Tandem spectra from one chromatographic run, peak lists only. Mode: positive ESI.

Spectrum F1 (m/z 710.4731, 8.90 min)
85.0662 6
87.0454 36
87.0636 6
89.0611 100
90.0646 4
101.0613 15
102.0692 8
103.0771 6
109.0771 5
117.0928 5
124.0827 4
129.0932 9
131.0725 4
131.0907 3
133.0882 57
134.0917 4
147.1041 7
173.1204 4
177.1155 18
191.1315 6
221.1427 3
235.1588 3

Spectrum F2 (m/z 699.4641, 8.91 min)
85.0660 7
87.0453 38
89.0610 100
90.0644 4
101.0612 15
102.0690 7
103.0769 4
109.0770 4
117.0927 5
124.0826 4
129.0930 7
131.0723 4
133.0881 54
134.0914 4
147.1040 7
173.1204 4
177.1153 15
191.1312 4

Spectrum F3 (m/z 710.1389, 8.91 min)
85.0660 6
87.0453 39
87.0635 6
89.0610 100
101.0612 15
102.0691 8
103.0769 5
109.0769 5
117.0928 5
124.0826 5
129.0930 9
131.0725 4
131.0906 4
133.0881 57
147.1040 6
173.1204 4
177.1153 18
191.1312 6
221.1426 3

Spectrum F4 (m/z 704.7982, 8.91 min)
85.0661 7
87.0454 35
87.0636 6
89.0611 100
90.0644 4
101.0613 16
102.0691 7
103.0769 6
109.0770 4
117.0929 4
124.0826 4
127.0776 3
129.0931 8
131.0724 4
133.0882 55
134.0915 4
147.1041 7
173.1205 3
177.1154 13
191.1314 4

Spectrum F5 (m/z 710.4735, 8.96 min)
85.0660 5
87.0453 40
87.0635 5
89.0609 100
90.0643 4
101.0612 16
102.0690 7
103.0769 6
117.0929 5
124.0826 4
127.0774 3
129.0930 9
131.0724 4
133.0880 57
134.0912 4
147.1038 7
173.1204 4
177.1152 16
191.1311 5
221.1425 4

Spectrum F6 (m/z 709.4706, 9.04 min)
85.0661 6
87.0454 36
87.0636 6
89.0611 100
90.0645 4
101.0613 17
102.0691 7
103.0770 6
109.0771 4
117.0929 4
124.0827 4
127.0775 3
129.0932 8
131.0725 4
133.0882 56
134.0916 4
147.1041 8
173.1205 4
177.1155 15
191.1313 5
221.1429 3

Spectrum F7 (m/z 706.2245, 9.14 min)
85.0660 6
87.0453 35
87.0636 5
89.0610 100
90.0644 4
101.0612 16
102.0690 8
103.0769 8
109.0770 5
117.0928 5
124.0825 4
129.0931 8
131.0722 4
131.0906 4
133.0881 58
134.0915 4
146.0962 4
147.1040 8
173.1204 4
177.1154 18
191.1312 6
221.1424 4
235.1589 4

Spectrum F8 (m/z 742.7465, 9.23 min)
85.0660 5
87.0453 35
89.0610 100
101.0612 16
102.0690 6
103.0769 7
109.0768 4
117.0927 5
124.0826 4
129.0930 8
131.0723 5
131.0903 3
133.0880 57
147.1039 7
177.1152 15
191.1311 6
221.1426 3
235.1582 3

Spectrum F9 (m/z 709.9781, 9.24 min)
85.0661 6
87.0453 34
87.0635 7
89.0610 100
101.0612 17
102.0690 7
103.0769 7
109.0770 5
117.0929 4
124.0827 3
127.0774 3
129.0930 9
131.0724 4
133.0881 57
134.0914 3
147.1039 10
173.1205 4
177.1154 18
191.1312 8
221.1422 4
235.1582 4

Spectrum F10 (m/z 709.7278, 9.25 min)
85.0660 6
87.0453 37
87.0635 6
89.0610 100
90.0644 5
101.0612 18
102.0690 7
103.0769 7
109.0770 5
117.0927 5
124.0825 4
129.0931 10
131.0724 5
131.0904 3
133.0880 56
134.0916 3
147.1039 8
173.1205 4
177.1152 18
191.1311 8
221.1423 4
235.1582 4

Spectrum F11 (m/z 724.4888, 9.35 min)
85.0661 7
87.0453 38
87.0635 7
89.0610 100
90.0644 4
101.0613 21
102.0691 5
103.0770 8
109.0769 4
117.0928 5
124.0825 3
129.0931 9
131.0724 3
131.0906 3
133.0881 56
134.0916 3
147.1040 11
173.1203 4
177.1154 16
191.1312 8
235.1585 4

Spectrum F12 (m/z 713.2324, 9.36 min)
85.0660 7
87.0453 35
87.0635 6
89.0610 100
90.0644 3
101.0612 19
102.0691 6
103.0769 8
109.0770 5
117.0929 3
127.0774 3
129.0931 8
131.0723 3
131.0904 3
133.0881 53
147.1040 9
173.1203 4
177.1153 14
191.1310 6
235.1587 3

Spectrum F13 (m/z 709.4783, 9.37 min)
85.0660 7
87.0453 36
87.0635 6
89.0610 100
90.0644 3
101.0612 21
102.0690 4
103.0769 10
109.0770 3
117.0928 4
129.0931 10
131.0723 4
131.0906 3
133.0881 55
147.1040 11
173.1204 5
177.1153 15
191.1312 7

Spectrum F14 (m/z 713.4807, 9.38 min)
85.0660 7
87.0453 37
87.0635 6
89.0609 100
90.0643 4
101.0612 18
102.0690 6
103.0769 7
109.0769 4
117.0927 4
124.0825 3
129.0930 8
131.0723 3
133.0880 53
134.0913 4
147.1039 9
173.1202 3
177.1153 15
191.1311 5
235.1586 4

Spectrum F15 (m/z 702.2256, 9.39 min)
85.0660 8
87.0453 36
87.0635 7
89.0610 100
90.0643 4
101.0612 18
102.0690 7
103.0769 10
109.0770 5
117.0927 5
124.0825 4
127.0772 3
129.0930 11
131.0722 4
133.0880 56
147.1039 10
173.1202 5
177.1153 18
191.1311 7
235.1583 4

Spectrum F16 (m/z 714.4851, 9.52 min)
85.0660 8
87.0453 35
87.0635 7
87.0816 3
89.0609 100
90.0643 4
101.0612 23
103.0769 12
109.0769 4
117.0926 5
129.0930 10
133.0880 52
134.0914 3
147.1039 13
173.1203 5
177.1152 13
191.1311 8

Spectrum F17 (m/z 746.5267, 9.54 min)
87.0452 4
89.0608 14
103.0768 29
115.0770 3
117.0926 8
131.0722 100
133.0879 7
175.1357 4
189.1152 4

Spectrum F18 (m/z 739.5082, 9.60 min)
85.0660 8
87.0453 36
87.0635 6
87.0817 3
89.0610 100
90.0643 4
94.0714 4
101.0612 25
103.0769 13
109.0769 4
117.0927 4
127.0773 3
129.0930 12
131.1088 4
133.0880 49
134.0913 3
147.1039 17
173.1201 4
177.1152 11
191.1312 10
205.1474 3
235.1584 4

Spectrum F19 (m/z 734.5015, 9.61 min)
85.0659 8
87.0452 37
87.0814 4
89.0609 100
99.0814 4
101.0611 26
101.0971 4
102.0690 7
103.0769 10
109.0768 4
115.0770 18
116.0800 4
117.0927 46
118.0960 13
124.0822 4
129.0929 13
131.0717 5
133.0880 54
147.1038 11
173.1195 5
175.1180 4
175.1358 20
176.1399 8
177.1151 19
191.1310 7
221.1412 4
233.1790 9
234.1821 7

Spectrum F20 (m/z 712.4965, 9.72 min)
87.0453 30
89.0609 100
101.0612 6
102.0690 18
117.0927 7
124.0825 10
129.0930 3
131.0724 4
133.0880 75
146.0961 5
155.1016 12
176.1310 4
177.1152 37
199.1289 10
221.1424 18
309.1969 4
353.2244 4

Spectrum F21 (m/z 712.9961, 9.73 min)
87.0453 31
89.0610 100
90.0644 5
101.0612 7
102.0690 12
103.0769 4
115.0767 3
117.0926 7
124.0826 8
131.0723 5
133.0880 61
134.0915 4
146.0959 4
147.1038 4
155.1018 7
175.0994 4
177.1152 29
199.1286 8
221.1423 14

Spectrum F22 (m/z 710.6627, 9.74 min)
85.0661 8
87.0454 39
87.0636 6
89.0610 100
90.0645 7
101.0613 25
102.0688 4
103.0770 14
109.0768 5
115.0770 4
117.0928 5
129.0931 12
131.0725 4
133.0882 48
134.0918 5
147.1041 13
161.1200 4
177.1154 15
191.1313 7
205.1469 5
332.3378 12
333.3412 12

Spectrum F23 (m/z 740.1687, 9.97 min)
85.1023 4
87.0453 37
89.0610 100
90.0644 4
102.0691 19
103.0404 5
113.0614 4
115.0772 4
117.0927 13
124.0825 14
131.0724 5
132.1040 5
133.0880 69
134.0916 4
146.0961 7
155.1015 14
175.0999 3
176.1312 9
177.1153 40
199.1288 15
220.1583 8
221.1423 19
243.1559 4
264.1853 5
265.1702 4
283.1809 5
551.5148 6

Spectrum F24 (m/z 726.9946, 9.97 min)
85.1024 6
87.0453 42
89.0609 100
90.0643 5
102.0690 10
103.0404 65
103.0768 7
115.0772 5
117.0928 14
124.0826 9
131.0724 9
132.1040 7
133.0880 62
144.0792 9
146.0959 5
147.0676 6
166.0928 11
176.1310 12
177.1153 29
188.1064 12
210.1200 8
220.1584 12
221.1426 9
232.1334 6
235.1227 5
264.1858 8
283.1814 6
393.2167 5

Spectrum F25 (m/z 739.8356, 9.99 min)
87.0454 47
89.0611 100
90.0642 3
99.0459 7
101.0604 4
102.0692 18
103.0403 4
111.0747 3
113.0608 4
115.0768 5
117.0931 12
124.0826 13
131.0717 3
133.0882 73
146.0954 5
155.1017 14
175.0986 5
176.1305 4
177.1154 42
199.1291 17
220.1574 3
221.1426 22
239.1519 4
243.1553 3
265.1683 4
283.1777 4
327.2072 4
353.2228 5

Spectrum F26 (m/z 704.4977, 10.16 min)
87.0453 24
89.0610 100
102.0691 13
117.0927 9
124.0825 8
131.0724 5
133.0880 76
146.0960 5
155.1016 11
175.0995 4
177.1152 32
199.1288 22
221.1424 12
243.1562 4
265.1697 3
283.1809 5
309.1968 6
353.2241 3
397.2517 3
563.5148 7

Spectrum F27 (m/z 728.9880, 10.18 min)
87.0452 28
89.0609 100
90.0644 4
99.0454 4
102.0690 5
103.0404 10
117.0927 8
131.0722 5
133.0879 64
144.0791 17
166.0926 15
177.1151 29
188.1062 17
210.1198 8
221.1423 10
232.1334 8
239.1529 4
283.1809 13
309.1957 3
327.2071 3
481.2710 3

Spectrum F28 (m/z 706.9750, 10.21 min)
81.0707 3
87.0453 38
89.0610 100
90.0644 4
101.0610 4
102.0684 4
103.0406 31
117.0929 9
129.0921 4
131.0719 7
133.0881 58
134.0912 4
144.0793 11
166.0929 10
175.0977 4
175.1352 4
176.1300 5
177.1151 27
188.1065 7
195.0962 8
210.0983 4
210.1203 12
220.1576 4
221.1414 6
239.1226 4
283.1811 9
565.5183 3
679.4706 3

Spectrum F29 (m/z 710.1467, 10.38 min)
87.0453 44
89.0610 45
102.0691 8
103.0405 100
103.0770 9
104.0440 3
113.0614 4
115.0770 4
117.0929 12
124.0826 6
131.0724 8
133.0881 30
146.0963 3
147.0677 8
175.0998 4
177.1154 16
191.0950 5
206.1186 3
207.1264 4
221.1428 4
235.1221 7
279.1493 3
323.1766 6
367.2041 3

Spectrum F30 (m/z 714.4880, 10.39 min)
87.0453 23
89.0610 100
90.0644 4
102.0691 4
117.0928 8
131.0725 6
133.0881 65
134.0917 5
144.0793 14
166.0928 11
177.1153 25
188.1065 17
199.1291 4
210.1199 5
221.1424 12
232.1339 7
283.1810 12
393.2171 4
481.2708 4

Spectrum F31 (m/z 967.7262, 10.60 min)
97.0654 7
99.0810 4
102.0681 16
113.0603 5
115.0762 18
116.0794 4
117.0919 45
118.0953 11
124.0815 12
131.0713 7
133.0869 100
134.0902 4
146.0949 6
155.1003 21
175.0979 6
175.1346 21
176.1384 11
177.1137 58
199.1271 28
221.1407 26
233.1768 11
234.1795 4
243.1541 4
265.1683 8
283.1783 11
309.1926 7
327.2043 4
353.2185 8

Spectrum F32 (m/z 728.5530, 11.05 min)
85.1024 3
87.0453 25
89.0609 100
97.0661 4
97.1027 4
99.0454 7
99.0818 7
101.0976 8
103.0404 20
115.0771 13
115.1135 40
117.0927 46
131.0723 6
133.0880 63
157.1246 7
173.1300 3
173.1565 96
175.1358 7
177.1152 16
195.0955 3
221.1421 5
231.2000 8
233.1788 7
283.1811 3
459.2866 3
503.3162 20

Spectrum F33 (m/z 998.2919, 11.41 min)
149.0449 20
167.0556 7
221.0846 6
223.0639 14
225.0432 13
239.0953 5
268.9788 14
269.9795 5
281.0519 23
282.0525 9
285.0101 44
286.0108 16
299.0622 43
300.0631 18
341.0183 20
342.0184 10
344.9766 5
355.0699 100
356.0706 55
359.0284 50
360.0287 26
371.1015 28
372.1023 16
415.0370 5
429.0889 28
430.0898 22
445.1201 8
446.1208 6

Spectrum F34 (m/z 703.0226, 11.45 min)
87.0454 11
89.0610 100
90.0644 4
117.0929 6
133.0881 91
134.0915 6
177.1153 9
191.1312 7
221.1426 3
233.1792 4
503.3167 13
504.3198 4

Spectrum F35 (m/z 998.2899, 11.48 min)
149.0448 16
167.0555 5
221.0846 6
223.0639 11
225.0431 11
227.0222 4
239.0950 4
268.9787 14
281.0517 20
285.0100 42
299.0621 41
324.9869 4
341.0182 21
344.9763 5
355.0698 100
359.0284 48
371.1014 26
415.0374 6
429.0889 32
445.1198 8
503.1070 4

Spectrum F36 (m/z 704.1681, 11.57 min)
87.0453 22
89.0609 100
90.0643 13
102.0690 12
115.0772 4
117.0928 10
124.0825 6
131.0724 7
133.0880 68
134.0914 11
155.1014 7
177.1152 25
178.1186 5
199.1287 8
221.1423 12
233.1786 3
283.1814 3
353.2234 4
503.3162 3
504.3206 8
505.3225 5

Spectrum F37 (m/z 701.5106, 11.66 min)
87.0453 7
89.0610 18
103.0769 33
115.0770 9
117.0928 25
131.0724 100
133.0880 5
175.1359 11
189.1154 3
233.1793 11

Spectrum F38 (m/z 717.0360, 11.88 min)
87.0453 13
89.0610 100
90.0644 3
101.0612 9
103.0769 33
115.0771 5
117.0928 14
131.0722 4
133.0881 62
161.1200 10
175.1360 5
177.1153 15
219.1632 3
221.1422 3
233.1791 6
503.3165 20
504.3183 4

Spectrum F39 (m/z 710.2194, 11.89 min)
87.0454 16
89.0610 100
90.0646 6
97.0662 15
103.0766 8
115.0771 33
117.0927 87
124.0887 9
133.0881 55
145.0881 5
147.1029 13
175.1357 6
177.1146 14
189.1517 43
239.1529 9
326.1580 6
327.2081 22
328.2099 10
329.2106 7
335.9796 5
359.0328 10
429.0986 8
496.2772 11
553.3404 7
665.4680 11

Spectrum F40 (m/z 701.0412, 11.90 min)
81.0709 8
87.0454 22
89.0610 32
97.0662 10
99.0822 12
101.0976 15
105.0022 17
115.0773 27
115.1136 47
117.0929 100
133.0882 19
157.1237 7
159.1409 6
173.1568 96
174.1599 12
175.1360 29
231.1999 6
233.1794 28
285.0147 7
291.2210 7
299.0674 8
300.0657 6
355.0770 16
356.0785 16
359.0367 7
372.1069 7
459.2879 6
633.4678 9

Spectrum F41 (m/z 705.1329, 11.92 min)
85.8883 4
87.0452 20
89.0609 100
90.0642 20
91.0647 6
102.0687 4
103.0404 34
111.9424 3
115.1128 7
117.0926 12
125.0975 7
131.0721 7
133.0881 55
134.0915 11
143.1078 5
177.1150 10
178.1182 4
217.1101 5
222.1436 4
235.1651 3
449.2134 5
497.2243 3
504.3180 7
505.3222 13
506.3225 6

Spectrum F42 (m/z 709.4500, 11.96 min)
89.0610 5
115.0771 5
133.0882 3
141.0545 24
283.1191 5
283.1571 100
425.2597 70
496.2787 5
552.3430 3
567.3619 34

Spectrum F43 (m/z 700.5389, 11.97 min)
81.0710 7
87.0458 25
89.0548 8
89.0615 60
97.0666 11
97.1032 11
99.0822 12
101.0980 12
104.9941 5
105.0026 42
115.0777 30
115.1142 52
117.0935 92
133.0886 37
159.1405 6
173.1574 100
174.1608 5
175.1180 8
175.1369 36
177.1159 15
188.1070 5
210.1187 5
221.1418 5
231.2003 11
233.1806 40
291.2225 8
355.0783 9
459.2881 7

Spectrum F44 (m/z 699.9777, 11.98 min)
85.1022 12
87.0453 33
89.0610 100
97.0660 9
97.1021 11
101.0971 10
102.0687 10
105.0020 80
115.0762 15
115.1135 22
117.0929 62
124.0825 10
133.0880 59
166.0921 15
173.1565 52
175.1346 17
177.1154 27
221.1423 9
233.1788 20
239.1516 8
355.0757 18
359.0336 13
482.5410 8

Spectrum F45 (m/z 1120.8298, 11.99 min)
115.0761 89
116.0797 8
117.0918 100
118.0952 11
121.1020 4
123.1178 4
133.0873 3
139.1133 5
155.1077 4
157.1234 30
159.1387 7
173.1181 4
175.1343 52
176.1378 11
233.1769 35
234.1804 8
251.1873 5
291.2205 9
309.2299 5
349.2597 3

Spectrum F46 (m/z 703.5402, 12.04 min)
87.0453 11
89.0609 100
90.0643 12
131.0724 3
133.0880 60
134.0914 12
177.1152 13
178.1187 3
221.1424 3
503.3158 10
504.3192 17

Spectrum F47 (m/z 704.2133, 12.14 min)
87.0453 15
89.0609 100
90.0643 15
91.0586 4
91.0648 4
117.0920 4
131.0721 4
133.0880 57
134.0915 15
135.0926 5
177.1151 12
223.0676 8
285.0149 7
287.0100 4
299.0673 6
355.0765 15
356.0774 8
357.0751 14
359.0357 6
360.0349 4
361.0331 6
371.1047 4
373.1070 6
431.0961 7
503.3147 4
504.3206 9
505.3237 11
563.5134 5

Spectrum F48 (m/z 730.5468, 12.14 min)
89.0609 8
97.1026 28
99.1182 4
115.1135 51
125.0980 100
127.1136 9
133.0880 6
143.1089 50
229.2207 3
267.2001 5
269.2161 6
409.3039 5
411.3191 10

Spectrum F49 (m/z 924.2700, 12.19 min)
149.0447 12
167.0555 4
221.0845 6
223.0637 16
225.0429 8
239.0955 4
268.9785 13
281.0515 17
285.0100 34
297.0835 5
299.0619 35
303.0202 3
324.9866 3
341.0180 17
344.9770 3
355.0695 100
359.0279 50
371.1012 28
373.0810 4
415.0362 4
429.0886 30
445.1212 9

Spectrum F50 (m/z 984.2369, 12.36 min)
149.0444 99
150.0450 11
167.0550 33
221.0842 38
222.0844 11
225.0430 17
239.0947 32
240.0959 11
281.0508 15
299.0615 27
418.9947 11
460.9517 35
461.9517 27
535.9674 18
549.0224 11
550.0208 11
594.9373 69
595.9368 100
608.9907 17
609.9883 27
612.9473 14
613.9482 20
668.9564 12
669.9564 23
683.0066 21
684.0064 58
771.0804 11
772.0773 37

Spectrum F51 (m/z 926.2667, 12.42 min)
149.0450 13
167.0555 4
221.0846 3
223.0645 20
225.0441 14
268.9795 14
281.0528 25
285.0115 38
297.0842 5
299.0631 37
303.0248 5
324.9907 4
341.0208 16
344.9809 4
355.0713 100
355.1168 6
356.0701 5
359.0303 55
371.1028 34
373.0862 5
429.0916 29
445.1266 10
919.0607 5

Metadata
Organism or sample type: Burkholderia
Acquired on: Orbitrap ID-X
Sample: medium: M9; method: Orbitrap ID-X LC-MS/MS; extract: XAD resin
Data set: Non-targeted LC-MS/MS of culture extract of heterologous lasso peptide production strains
